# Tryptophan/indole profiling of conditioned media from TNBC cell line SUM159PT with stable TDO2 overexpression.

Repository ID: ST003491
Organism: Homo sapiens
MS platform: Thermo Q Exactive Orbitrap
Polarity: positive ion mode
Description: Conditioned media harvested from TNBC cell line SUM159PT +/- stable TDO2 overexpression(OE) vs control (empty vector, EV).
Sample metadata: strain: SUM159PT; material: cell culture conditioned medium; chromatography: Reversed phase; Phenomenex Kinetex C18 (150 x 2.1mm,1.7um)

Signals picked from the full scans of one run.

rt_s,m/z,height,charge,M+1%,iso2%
121,192.138,2.6e4,-,-,-
121,330.336,2.6e4,1,25,-
121,298.346,2.2e4,-,-,-
121,297.290,1.7e4,1,21,-
121,89.507,7.5e3,-,-,-
121,87.510,6.1e3,-,-,-
121,283.190,6.0e3,-,-,-
121,282.279,4.8e3,-,-,-
121,323.183,4.3e3,-,-,-
121,879.496,4.0e3,-,-,-
121,318.227,3.8e3,-,-,-
121,255.231,3.6e3,-,-,-
122,304.175,3.1e4,-,-,-
122,305.222,1.5e4,-,-,-
122,348.201,1.3e4,-,-,-
122,301.201,6.1e3,-,-,-
122,327.008,8.9e4,1,9,87
122,309.130,3.8e4,-,-,-
122,331.002,2.7e4,-,-,-
122,225.196,2.6e4,1,15,-
122,311.185,2.4e4,-,-,-
122,113.060,1.6e4,-,-,-
122,251.000,1.0e4,-,-,-
122,299.183,6.6e3,-,-,-
122,403.138,6.3e3,-,-,-
122,198.185,5.2e3,-,-,-
122,269.174,4.2e3,-,-,-
122,242.211,3.8e3,-,-,-
123,158.154,5.1e5,1,9,-
123,409.174,3.0e5,1,19,-
123,404.219,2.4e5,1,20,-
123,432.251,6.4e4,1,23,-
123,209.153,5.1e4,1,14,-
123,450.201,3.5e4,-,-,-
123,446.230,2.5e4,-,-,-
123,232.169,1.8e4,-,-,-
123,194.154,1.2e4,-,-,-
123,451.319,1.2e4,-,-,-
123,425.148,1.1e4,-,-,-
123,199.180,9.2e3,-,-,-
123,241.227,8.8e3,-,-,-
123,169.159,3.4e3,-,-,-
123,296.295,2.5e3,-,-,-
123,415.211,5.7e5,1,27,4
123,432.237,2.0e5,1,27,-
123,437.193,1.7e5,1,26,4
123,460.269,5.5e4,1,37,-
123,332.331,5.1e4,1,23,-
123,119.085,3.4e4,-,-,-
123,281.138,2.9e4,-,-,-
123,453.167,2.2e4,-,-,-
123,299.149,2.2e4,-,-,-
123,135.080,1.9e4,-,-,-
123,165.076,8.5e3,-,-,-
123,402.357,8.5e3,-,-,-
123,119.083,6.6e3,-,-,-
123,397.200,5.3e3,-,-,-
124,172.169,2.9e4,-,-,-
124,271.188,1.5e4,-,-,-
124,104.107,1.4e4,-,-,-
124,249.206,9.4e3,-,-,-
124,184.169,6.2e3,-,-,-
124,227.200,5.5e3,-,-,-
124,213.196,5.3e3,-,-,-
124,295.190,4.2e3,-,-,-
124,316.284,2.5e3,-,-,-
124,112.087,2.1e3,-,-,-
125,478.321,2.2e4,1,40,7
125,201.185,8.0e3,-,-,-
125,754.535,6.4e3,1,41,-
125,297.076,4.1e3,-,-,-
125,239.664,2.6e3,-,-,-
125,407.755,2.1e3,-,-,-
125,284.331,7.8e4,1,17,-
125,256.227,1.4e4,-,-,-
125,326.378,9.7e3,1,36,-
125,351.214,4.3e3,-,-,-
125,183.174,4.1e3,-,-,-
125,364.357,3.4e3,-,-,-
125,381.329,2.2e3,-,-,-
125,278.209,2.2e3,-,-,-
126,212.201,9.1e4,1,13,-
127,337.104,4.4e4,-,-,-
127,104.107,3.5e4,-,-,-
127,307.188,1.9e4,1,17,-
127,194.117,8.0e3,-,-,-
127,302.232,5.7e3,-,-,-
127,241.216,3.2e3,-,-,-
127,251.200,3.1e3,-,-,-
127,217.162,3.0e3,-,-,-
127,197.190,2.3e3,-,-,-
127,371.326,3.4e4,1,21,-
127,252.120,1.4e4,-,-,-
127,288.253,1.3e4,-,-,-
127,304.300,9.8e3,1,30,-
127,307.248,6.8e3,-,-,-
127,329.230,5.7e3,-,-,-
127,158.964,5.1e3,-,-,-
128,285.204,5.1e3,-,-,-
128,197.153,2.2e3,-,-,-
128,299.258,1.2e4,-,-,-
128,281.247,8.1e3,-,-,-
128,149.023,4.5e3,-,-,-
128,317.268,4.0e3,-,-,-
129,244.227,1.1e4,-,-,-
129,182.009,9.6e3,-,-,-
129,231.232,4.5e3,-,-,-
129,327.214,4.5e3,-,-,-
129,283.238,4.1e3,-,-,-
129,110.522,4.0e3,-,-,-
129,242.925,2.1e3,-,-,-
129,281.164,1.6e4,1,20,-
129,84.058,6.9e3,-,-,-
130,80.948,5.7e4,-,-,-
130,90.977,4.0e4,-,-,-
130,186.185,6.9e3,-,-,-
130,360.362,4.8e3,-,-,-
130,321.204,2.3e3,-,-,-
130,772.077,2.1e3,-,-,-
130,300.289,9.0e3,1,18,-
130,354.285,7.7e3,-,-,-
130,359.240,7.3e3,-,-,-
130,255.232,6.2e3,-,-,-
130,414.227,4.2e3,-,-,-
130,319.224,2.1e3,-,-,-
131,311.269,4.9e3,-,-,-
131,198.185,3.3e3,-,-,-
131,272.222,5.3e4,1,15,-
131,271.227,5.1e3,-,-,-
131,316.186,4.5e3,-,-,-
132,104.107,4.5e4,-,-,-
132,84.057,8.6e3,-,-,-
132,209.153,6.6e3,-,-,-
132,269.258,3.8e3,-,-,-
132,387.271,3.3e3,-,-,-
132,430.389,2.6e3,-,-,-
132,267.172,5.1e5,1,12,-
132,289.153,1.5e5,1,13,-
132,330.180,8.7e4,1,13,-
132,312.229,5.6e4,-,-,-
132,98.984,3.8e4,-,-,-
132,140.011,2.7e4,-,-,-
132,211.109,2.5e4,-,-,-
132,122.924,6.0e3,-,-,-
132,343.246,3.7e3,-,-,-
133,241.177,2.9e4,-,-,-
133,200.201,2.1e4,1,11,-
133,219.195,1.9e4,-,-,-
133,253.227,1.6e4,1,16,-
133,299.219,9.0e3,-,-,-
133,335.219,7.8e3,-,-,-
133,365.136,3.3e4,1,22,-
133,163.075,8.4e3,-,-,-
134,80.948,6.1e4,-,-,-
134,89.069,4.3e4,-,-,-
134,84.064,4.0e4,-,-,-
135,399.250,3.6e4,1,19,-
135,421.232,3.0e4,-,-,-
135,104.107,2.5e4,-,-,-
135,103.955,3.8e3,-,-,-
135,361.235,3.2e3,-,-,-
136,301.141,5.4e4,-,-,-
136,81.045,4.8e4,-,-,-
136,279.159,3.0e4,1,19,-
136,179.093,2.1e4,-,-,-
136,149.023,1.5e4,-,-,-
136,282.279,4.1e3,-,-,-
136,369.127,2.3e3,-,-,-
136,205.086,2.3e3,-,-,-
136,81.617,2.7e3,-,-,-
136,835.530,2.2e3,-,-,-
137,84.064,4.2e4,-,-,-
137,214.216,6.1e3,-,-,-
137,445.313,3.4e3,-,-,-
137,440.358,2.3e3,-,-,-
138,313.235,2.6e4,1,17,-
138,357.261,9.7e3,-,-,-
138,401.287,7.7e3,-,-,-
138,291.253,6.7e3,-,-,-
138,352.306,4.8e3,-,-,-
138,396.331,3.2e3,-,-,-
138,87.398,2.8e3,-,-,-
138,226.951,2.6e4,-,-,-
138,269.208,1.3e4,-,-,-
138,258.243,6.1e3,-,-,-
138,308.279,5.8e3,-,-,-
138,84.508,4.0e3,-,-,-
138,336.310,3.6e3,-,-,-
138,294.939,3.4e3,-,-,-
138,156.042,2.6e3,-,-,-
138,163.001,2.5e3,-,-,-
138,284.910,2.4e3,-,-,-
138,165.925,2.1e3,-,-,-
139,90.977,8.4e4,-,-,-
139,74.096,7.0e4,-,-,-
139,158.964,2.6e4,-,-,-
139,766.534,5.0e3,1,55,-
139,112.018,4.8e3,-,-,-
139,283.263,4.8e3,-,-,-
139,824.541,2.5e3,-,-,-
